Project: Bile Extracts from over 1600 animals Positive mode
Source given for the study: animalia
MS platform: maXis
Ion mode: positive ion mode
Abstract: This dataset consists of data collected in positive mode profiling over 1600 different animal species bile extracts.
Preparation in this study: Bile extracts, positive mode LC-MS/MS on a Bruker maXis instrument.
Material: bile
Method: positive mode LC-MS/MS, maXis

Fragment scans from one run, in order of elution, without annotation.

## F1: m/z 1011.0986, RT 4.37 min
[462.267,1705], [464.281,10000], [465.285,3225], [480.277,1370], [482.291,3860], [483.297,1193], [498.285,1466], [500.302,1561], [522.286,6514], [523.289,1815]

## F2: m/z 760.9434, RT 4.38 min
[462.267,1188], [464.281,10000], [465.285,3433], [466.284,1083], [482.293,1586], [486.265,2103], [504.273,2269], [505.283,617], [522.284,4636], [523.287,1472]

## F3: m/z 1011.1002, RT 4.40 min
[462.266,1652], [464.281,10000], [465.284,3298], [480.276,1428], [482.293,4619], [483.297,1398], [498.287,1517], [500.304,1476], [522.285,6660], [523.287,1871]

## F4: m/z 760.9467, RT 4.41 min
[462.265,807], [464.281,10000], [465.286,2866], [466.282,856], [482.294,1420], [486.261,1814], [504.276,2092], [505.278,736], [522.283,4492], [523.287,1278]

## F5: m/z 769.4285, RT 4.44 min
[201.165,466], [339.267,444], [464.281,10000], [465.281,2644], [466.283,740], [482.298,601], [483.289,368], [502.225,815], [504.271,361], [522.287,1289]

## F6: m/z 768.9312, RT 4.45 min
[208.064,352], [339.269,770], [464.191,670], [464.281,10000], [465.283,3198], [466.281,990], [482.295,574], [502.226,841], [522.283,1198], [523.290,384]

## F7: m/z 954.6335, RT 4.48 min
[339.268,351], [464.280,10000], [465.285,3218], [466.284,892], [482.294,1024], [483.298,329], [500.305,212]

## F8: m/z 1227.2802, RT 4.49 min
[428.280,1062], [464.285,10000], [465.290,2607], [482.292,5220], [483.297,1141], [500.303,2810], [963.601,2297], [964.605,985], [999.607,3572], [1000.607,1565]

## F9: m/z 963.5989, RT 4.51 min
[335.235,3477], [336.238,888], [410.267,4763], [411.269,1270], [428.277,7856], [429.281,2118], [446.289,2805], [464.285,10000], [465.288,2874], [482.292,923]

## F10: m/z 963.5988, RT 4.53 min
[335.236,2361], [410.267,3113], [412.283,9326], [413.287,2115], [428.278,4932], [430.293,6802], [448.304,2656], [464.283,10000], [465.285,2722], [466.311,3323]

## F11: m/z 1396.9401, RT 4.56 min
[412.283,1289], [430.293,2776], [431.297,798], [448.304,2834], [449.307,811], [466.315,10000], [467.318,2769], [931.628,5625], [932.631,3347], [933.634,1017]

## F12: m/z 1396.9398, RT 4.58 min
[412.282,1382], [430.293,3081], [431.298,815], [448.304,2935], [449.307,881], [466.315,10000], [467.318,2834], [931.628,4067], [932.630,2445], [933.632,731]

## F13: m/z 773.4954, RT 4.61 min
[290.173,6084], [308.183,10000], [309.189,1656], [412.283,3503], [464.282,6348], [465.284,3000], [466.290,1688], [486.260,2285], [518.204,1826], [522.282,2196]

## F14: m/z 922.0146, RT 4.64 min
[337.247,225], [412.273,439], [419.269,202], [430.291,498], [464.283,1328], [465.283,410], [482.287,187], [677.980,168], [789.975,206], [922.014,10000]

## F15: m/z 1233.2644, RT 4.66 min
[430.294,2617], [464.284,8086], [466.314,10000], [467.323,2893], [482.292,5273], [500.305,9634], [965.619,3481], [966.613,2607], [999.604,4546], [1000.609,2817]

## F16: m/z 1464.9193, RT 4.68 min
[430.296,2959], [448.305,3022], [464.281,3582], [466.313,10000], [467.318,3037], [482.293,2927], [500.302,7007], [965.614,5259], [966.620,3323], [999.607,2172]

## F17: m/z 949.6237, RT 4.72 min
[339.265,456], [412.283,1760], [430.294,1539], [448.304,685], [464.281,10000], [465.285,2832], [466.305,1455], [467.318,459], [482.290,1239], [500.304,679]

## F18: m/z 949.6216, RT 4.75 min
[339.265,490], [412.284,1102], [414.298,745], [430.295,1201], [448.304,628], [464.281,10000], [465.284,3059], [466.301,1295], [482.291,1288], [500.304,898]

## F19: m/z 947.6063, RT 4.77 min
[339.265,549], [412.281,924], [414.298,820], [430.293,953], [448.305,653], [464.281,10000], [465.285,2820], [466.300,1017], [482.294,1331], [500.301,783]

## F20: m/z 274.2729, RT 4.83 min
[102.093,1159], [145.105,1174], [159.117,1520], [190.966,1320], [199.145,1082], [211.150,1581], [230.235,1144], [256.269,2134], [257.260,1343], [274.271,10000]

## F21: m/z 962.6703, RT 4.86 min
[337.249,3936], [412.282,6025], [426.298,10000], [427.302,3643], [430.296,5273], [444.311,5283], [445.311,2003], [464.280,3711], [480.327,3677], [522.286,4099]

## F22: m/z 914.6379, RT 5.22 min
[339.267,812], [395.294,616], [412.285,364], [413.302,1863], [414.299,10000], [415.303,2427], [431.315,1083], [432.310,2734], [433.315,602], [450.320,1088]

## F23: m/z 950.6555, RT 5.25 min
[341.282,679], [413.303,2693], [414.306,952], [431.314,2693], [432.317,829], [466.297,10000], [467.300,2986], [468.298,817], [484.361,2224], [485.364,649]

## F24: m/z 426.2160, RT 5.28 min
[173.136,615], [184.072,1630], [217.123,2502], [226.099,1831], [251.150,769], [308.171,3057], [309.172,1060], [317.148,3784], [408.203,10000], [409.208,3926]

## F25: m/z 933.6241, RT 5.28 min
[339.266,729], [341.280,614], [414.299,10000], [415.304,2783], [416.304,432], [432.309,2781], [433.311,647], [450.323,585], [466.297,5376], [467.300,1598]

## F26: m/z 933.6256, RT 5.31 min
[184.072,1925], [339.269,768], [414.299,10000], [415.303,3325], [432.310,2690], [433.310,735], [466.296,5493], [467.300,1606], [468.304,1230], [482.291,737]

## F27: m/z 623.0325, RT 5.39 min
[331.952,1424], [393.967,1762], [413.977,1225], [455.989,1920], [475.992,2390], [477.993,4113], [540.007,10000], [541.004,1566], [558.016,3429], [623.035,8946]

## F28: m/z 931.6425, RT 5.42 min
[104.107,1279], [184.074,3979], [185.078,274], [428.312,323], [450.295,756], [468.307,10000], [469.310,1821], [470.315,325]

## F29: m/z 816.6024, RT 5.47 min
[184.072,2771], [252.271,437], [282.278,10000], [283.281,1987], [300.286,1987], [301.288,437], [516.307,269], [518.319,352]

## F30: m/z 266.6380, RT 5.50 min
[124.999,3289], [149.013,1138], [166.060,1204], [181.028,2935], [184.072,10000], [190.963,1174], [215.056,1024], [216.976,2761], [240.099,5522], [264.263,1066]

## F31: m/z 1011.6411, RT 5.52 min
[104.106,1086], [184.073,10000], [185.076,617], [494.322,3181], [495.326,807], [500.312,372], [518.323,6450], [519.328,1854], [540.302,568], [1011.646,444]

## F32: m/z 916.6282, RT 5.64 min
[104.107,1175], [184.073,3523], [185.076,216], [476.313,623], [494.322,10000], [495.326,2676], [496.329,438]

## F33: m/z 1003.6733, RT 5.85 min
[104.106,1090], [184.073,10000], [185.075,911], [496.338,2947], [497.341,872], [508.337,3555], [509.341,848], [518.315,426], [520.339,769], [542.320,1120]

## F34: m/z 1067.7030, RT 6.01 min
[104.107,1692], [184.072,10000], [496.337,2330], [518.319,1179], [522.355,4167], [523.355,1144], [544.333,4058], [545.340,1321], [546.352,3794], [547.357,1504]

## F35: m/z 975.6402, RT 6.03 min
[104.107,1497], [184.073,4309], [185.076,329], [478.327,530], [496.337,10000], [497.341,2566], [498.342,491], [522.354,1725], [523.359,542], [544.335,420]

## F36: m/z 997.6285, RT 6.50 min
[104.109,277], [133.086,188], [177.113,151], [184.072,828], [309.278,790], [310.279,347], [341.307,295], [524.370,352], [546.350,444], [997.632,10000]

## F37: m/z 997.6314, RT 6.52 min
[133.087,336], [184.073,1713], [309.279,488], [310.277,349], [341.303,469], [468.338,270], [524.368,459], [546.346,599], [548.310,293], [997.634,10000]

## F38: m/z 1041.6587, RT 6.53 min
[104.107,1000], [184.074,2847], [518.320,1130], [520.341,800], [522.355,1549], [524.369,3188], [525.373,473], [546.356,875], [550.386,439], [1041.656,10000]

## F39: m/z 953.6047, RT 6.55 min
[104.105,340], [184.073,1868], [309.267,279], [310.283,253], [341.303,265], [487.281,622], [524.370,624], [546.351,1299], [547.353,452], [953.604,10000]

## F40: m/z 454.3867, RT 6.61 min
[125.002,936], [144.098,754], [149.129,766], [184.071,10000], [185.064,839], [311.214,775], [313.243,545], [313.274,1158], [395.327,634], [454.393,2061]

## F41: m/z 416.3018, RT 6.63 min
[104.109,287], [114.067,10000], [115.066,246], [125.004,392], [149.097,314], [151.075,296], [165.092,1121], [184.073,2327], [185.080,255], [416.298,839]

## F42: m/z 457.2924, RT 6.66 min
[95.089,417], [107.078,431], [124.996,626], [165.090,696], [184.072,10000], [185.079,703], [439.291,476], [454.385,633], [455.319,835], [457.290,7163]

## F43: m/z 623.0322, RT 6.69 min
[184.072,4105], [283.020,2077], [331.952,1481], [393.966,2367], [455.987,1720], [475.990,1601], [477.992,3466], [540.005,10000], [558.016,3550], [623.030,7152]

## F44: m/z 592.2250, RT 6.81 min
[137.059,594], [155.031,1425], [159.030,670], [184.071,10000], [185.061,745], [278.287,790], [309.203,781], [309.277,1193], [395.297,665], [453.367,690]

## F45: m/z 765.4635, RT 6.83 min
[133.087,938], [184.072,10000], [185.075,1011], [309.278,6377], [310.279,1339], [349.183,742], [393.211,649], [437.234,859], [481.258,1046], [765.468,2810]

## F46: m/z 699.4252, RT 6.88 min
[133.084,926], [184.074,10000], [309.279,5703], [310.283,1349], [437.230,832], [515.374,3020], [516.370,1400], [639.361,3079], [640.369,1296], [641.384,879]

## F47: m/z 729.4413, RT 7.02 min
[184.074,10000], [185.064,402], [264.272,496], [465.185,422], [543.378,372], [543.403,502], [545.344,317], [545.387,546], [547.406,376], [729.435,7090]

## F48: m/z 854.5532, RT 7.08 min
[184.073,10000], [669.469,878], [671.486,3774], [672.488,1873], [673.499,1764], [674.500,531], [795.481,3298], [796.483,1597], [797.494,1643], [854.556,2396]

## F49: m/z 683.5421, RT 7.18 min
[184.074,4214], [349.213,696], [350.218,595], [351.231,1174], [352.228,407], [353.263,10000], [354.269,2039], [355.275,349], [503.365,621], [627.361,483]

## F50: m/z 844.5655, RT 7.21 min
[184.073,5635], [518.319,556], [661.378,616], [661.499,10000], [662.503,3635], [663.511,951], [785.495,6406], [786.498,2690], [787.503,855], [844.568,3616]

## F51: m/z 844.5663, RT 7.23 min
[146.982,393], [184.073,4424], [661.501,10000], [662.504,4141], [663.508,909], [785.494,7007], [786.387,355], [786.499,3127], [787.502,847], [844.566,4719]

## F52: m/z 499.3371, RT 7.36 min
[104.108,677], [105.111,160], [124.999,312], [184.073,5020], [185.075,485], [362.315,319], [481.328,345], [496.340,174], [497.333,158], [499.337,10000]

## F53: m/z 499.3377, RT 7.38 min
[104.106,1312], [124.999,934], [182.128,263], [184.073,10000], [185.076,881], [313.267,323], [362.316,814], [481.329,440], [496.334,440], [499.337,8418]

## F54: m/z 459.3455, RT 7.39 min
[137.045,1144], [149.096,1716], [165.092,10000], [166.089,1577], [177.091,1802], [184.073,5088], [191.103,1912], [203.107,1194], [205.117,1996], [219.139,1039]

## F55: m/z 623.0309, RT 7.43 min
[184.071,2447], [393.967,2270], [413.974,1531], [415.968,1682], [455.983,1705], [475.996,2154], [477.986,4004], [540.006,9903], [558.014,3213], [623.033,10000]

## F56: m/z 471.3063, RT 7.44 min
[124.999,110], [137.026,93], [137.047,321], [159.085,90], [183.114,80], [184.073,1726], [185.077,242], [336.280,116], [336.309,181], [471.306,10000]

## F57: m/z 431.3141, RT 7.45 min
[149.099,3379], [163.111,1456], [165.061,1697], [165.089,10000], [166.092,1538], [177.093,1792], [184.074,4202], [191.107,2454], [201.161,1284], [205.123,3052]

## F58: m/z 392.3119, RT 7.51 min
[154.084,1467], [184.076,2136], [256.072,606], [325.154,1489], [327.157,1444], [329.179,1804], [347.178,2301], [365.196,583], [366.204,569], [392.312,10000]

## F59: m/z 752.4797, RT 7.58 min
[146.982,958], [184.073,10000], [185.076,858], [186.081,318], [569.415,2524], [570.424,1088], [571.444,272], [693.413,887], [694.416,364], [752.480,450]

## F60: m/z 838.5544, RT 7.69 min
[184.073,10000], [185.077,557], [653.470,688], [655.487,3918], [656.493,1371], [657.500,890], [779.484,2189], [780.478,946], [781.489,791], [838.552,1198]

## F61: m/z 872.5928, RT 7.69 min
[146.983,300], [184.073,10000], [185.077,505], [689.530,5264], [690.535,2469], [691.542,614], [813.528,4446], [814.533,1930], [815.536,539], [872.596,2852]

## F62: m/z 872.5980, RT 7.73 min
[184.073,10000], [185.076,533], [381.293,355], [689.532,5508], [690.538,2551], [691.546,663], [813.527,4622], [814.530,2620], [815.528,720], [872.596,2607]

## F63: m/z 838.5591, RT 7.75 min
[184.073,10000], [653.477,1975], [654.476,1010], [655.489,2954], [656.495,1420], [777.461,1304], [778.475,685], [779.485,2036], [780.482,1056], [838.556,1367]

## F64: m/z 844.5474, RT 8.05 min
[146.981,1656], [184.073,7275], [658.510,1466], [659.519,1400], [661.480,10000], [662.481,4294], [663.484,2034], [785.475,5596], [786.477,2539], [844.547,3044]

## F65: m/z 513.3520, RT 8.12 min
[119.085,493], [184.072,1896], [185.073,941], [236.236,1392], [256.259,1382], [257.246,514], [264.274,1428], [283.260,1497], [511.379,774], [513.350,10000]

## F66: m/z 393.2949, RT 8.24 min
[98.983,567], [119.086,607], [149.024,10000], [150.030,982], [151.028,368], [184.073,4849], [281.171,405], [281.258,378], [287.243,280], [393.298,1653]

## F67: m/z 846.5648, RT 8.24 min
[146.981,2018], [184.073,10000], [661.475,2186], [663.495,7964], [664.502,2661], [665.504,1194], [785.477,1947], [787.488,5029], [788.488,2725], [846.563,3682]

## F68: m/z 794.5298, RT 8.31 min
[146.980,450], [184.072,10000], [185.075,512], [611.462,1567], [612.469,611], [613.477,695], [615.496,621], [735.456,1011], [736.458,500], [737.468,417]

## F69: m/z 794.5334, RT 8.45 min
[146.982,609], [184.073,10000], [185.076,504], [611.465,817], [613.480,1037], [615.495,1315], [735.456,651], [736.462,314], [737.468,579], [739.485,854]

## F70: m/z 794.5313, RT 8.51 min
[146.982,1026], [184.073,10000], [611.466,995], [613.477,3230], [614.482,1064], [615.492,1658], [735.455,706], [737.472,2292], [738.473,739], [739.487,1213]

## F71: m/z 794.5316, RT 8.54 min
[146.982,1075], [184.072,10000], [611.465,952], [613.480,3916], [614.480,1288], [615.494,1346], [735.454,672], [737.471,2722], [738.476,891], [739.487,1167]

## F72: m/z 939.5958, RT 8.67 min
[146.980,1935], [184.072,4724], [554.412,2362], [555.402,651], [641.502,998], [765.494,1122], [810.613,911], [824.564,818], [937.548,930], [939.594,10000]

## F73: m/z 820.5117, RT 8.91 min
[146.981,5664], [184.072,10000], [637.477,2067], [639.492,5576], [640.494,1672], [641.508,6724], [693.444,2345], [752.519,3408], [763.491,3438], [765.506,4363]

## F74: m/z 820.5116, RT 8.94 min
[146.981,4429], [184.073,8926], [569.451,2357], [637.479,2620], [639.493,10000], [640.500,2798], [641.507,7974], [752.521,3445], [763.482,5366], [765.501,5923]

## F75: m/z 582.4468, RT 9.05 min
[276.195,829], [277.199,136], [298.175,1963], [299.184,331], [502.497,373], [503.497,215], [530.528,432], [531.535,218], [534.527,148], [582.449,10000]

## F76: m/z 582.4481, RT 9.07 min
[276.195,989], [298.177,1726], [299.183,382], [502.484,794], [503.495,385], [530.528,1876], [531.535,540], [548.539,478], [564.538,305], [582.448,10000]

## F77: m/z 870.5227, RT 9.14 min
[146.982,8721], [184.073,2744], [597.479,1091], [619.464,8008], [620.470,4111], [743.465,6250], [744.467,2625], [802.533,10000], [803.432,1177], [803.523,4172]

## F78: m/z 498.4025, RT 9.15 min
[190.093,539], [191.061,371], [191.105,3369], [192.110,785], [204.116,366], [219.101,373], [220.108,424], [470.406,3474], [471.413,1422], [498.404,10000]

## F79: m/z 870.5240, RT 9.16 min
[146.983,8271], [184.072,4138], [597.494,1903], [619.466,10000], [620.465,4995], [621.471,1379], [743.460,7891], [744.467,3281], [802.531,9922], [803.544,4990]

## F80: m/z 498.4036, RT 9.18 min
[176.081,333], [184.072,259], [190.093,358], [191.106,2212], [192.112,503], [205.121,319], [220.113,315], [470.408,3191], [471.407,934], [498.402,10000]

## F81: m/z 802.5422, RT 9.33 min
[146.981,3235], [184.072,10000], [313.272,429], [599.500,1053], [600.505,340], [621.482,5254], [622.487,1689], [623.487,285], [745.474,3013], [746.478,1011]

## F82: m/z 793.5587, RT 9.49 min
[146.982,991], [184.073,10000], [185.076,819], [621.482,797], [733.485,803], [745.475,467], [782.543,454], [782.572,510], [783.575,441], [793.555,582]

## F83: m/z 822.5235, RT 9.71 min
[146.981,10000], [184.072,4932], [549.485,1548], [571.461,3416], [572.457,1942], [695.462,3655], [696.449,1486], [754.533,7383], [755.539,1667], [756.520,1307]

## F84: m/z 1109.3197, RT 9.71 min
[184.072,10000], [695.464,1853], [696.481,747], [728.513,1125], [732.547,6738], [733.555,2915], [754.529,9482], [755.541,3962], [756.541,1272], [780.538,865]

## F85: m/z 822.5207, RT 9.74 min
[146.982,10000], [184.071,4902], [549.497,2200], [571.466,5845], [572.471,2737], [695.451,4937], [754.454,2627], [754.526,7720], [755.506,3979], [755.536,3438]

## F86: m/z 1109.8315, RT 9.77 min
[184.073,10000], [185.074,885], [695.469,1292], [728.534,994], [732.557,7266], [733.561,3103], [754.543,7710], [755.461,836], [755.541,3840], [756.545,1348]

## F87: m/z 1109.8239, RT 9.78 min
[184.073,10000], [185.074,1210], [695.458,1186], [728.505,850], [732.551,6406], [733.560,3237], [754.414,750], [754.536,8325], [755.540,3860], [756.542,1309]

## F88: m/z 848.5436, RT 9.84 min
[146.981,10000], [184.077,2253], [575.493,2169], [597.483,4272], [598.493,2710], [721.471,5640], [722.493,2469], [780.466,2163], [780.553,6846], [781.549,3208]

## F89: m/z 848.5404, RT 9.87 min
[146.983,10000], [184.075,1814], [575.514,1699], [597.489,6328], [598.483,2046], [721.481,4939], [722.488,2069], [780.558,9331], [781.491,1492], [781.549,4209]

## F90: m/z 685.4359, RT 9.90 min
[684.665,118], [685.250,287], [685.433,10000], [685.740,126]

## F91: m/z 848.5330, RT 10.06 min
[146.981,9004], [184.072,1234], [575.500,2269], [597.479,6089], [598.487,3088], [721.474,6411], [722.477,2671], [780.548,10000], [781.546,3938], [782.564,1753]

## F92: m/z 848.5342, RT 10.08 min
[146.981,9404], [575.498,2246], [597.479,5596], [598.485,2751], [721.469,5342], [722.478,2747], [780.546,10000], [781.471,1030], [781.554,4104], [782.564,1212]

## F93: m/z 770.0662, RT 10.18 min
[146.982,1538], [184.075,10000], [185.079,562], [575.501,402], [597.491,864], [721.482,749], [722.494,414], [754.552,1163], [758.569,756], [759.568,464]

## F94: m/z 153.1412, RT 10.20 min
[96.081,444], [98.084,901], [111.096,439], [125.113,1041], [153.140,10000]

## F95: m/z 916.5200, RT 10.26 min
[146.980,5010], [575.498,1606], [597.483,3984], [598.486,2245], [721.407,1328], [721.474,4666], [722.475,2561], [780.543,10000], [781.556,4988], [782.555,2421]

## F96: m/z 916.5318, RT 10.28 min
[146.982,5757], [575.507,2257], [597.480,3115], [598.477,1558], [721.404,1089], [721.471,4951], [722.487,2289], [780.552,10000], [781.564,5225], [782.527,1232]

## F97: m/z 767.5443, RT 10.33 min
[146.982,1676], [184.073,10000], [185.076,881], [597.485,1074], [695.460,646], [721.481,1121], [722.479,527], [754.537,1268], [755.541,428], [758.571,963]

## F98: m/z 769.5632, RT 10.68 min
[146.982,1208], [184.072,10000], [185.075,551], [597.479,687], [598.498,299], [721.473,549], [754.530,250], [758.567,903], [759.577,402], [766.528,285]

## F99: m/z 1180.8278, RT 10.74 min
[146.980,1827], [184.074,2544], [597.488,1510], [721.477,2805], [754.530,1810], [780.469,2520], [780.552,10000], [781.560,4915], [804.537,1654], [830.571,1642]

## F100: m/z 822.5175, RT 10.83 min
[146.978,1774], [184.071,10000], [185.076,999], [549.467,747], [571.461,1432], [572.430,895], [572.483,707], [695.453,912], [754.538,1449], [755.538,1592]
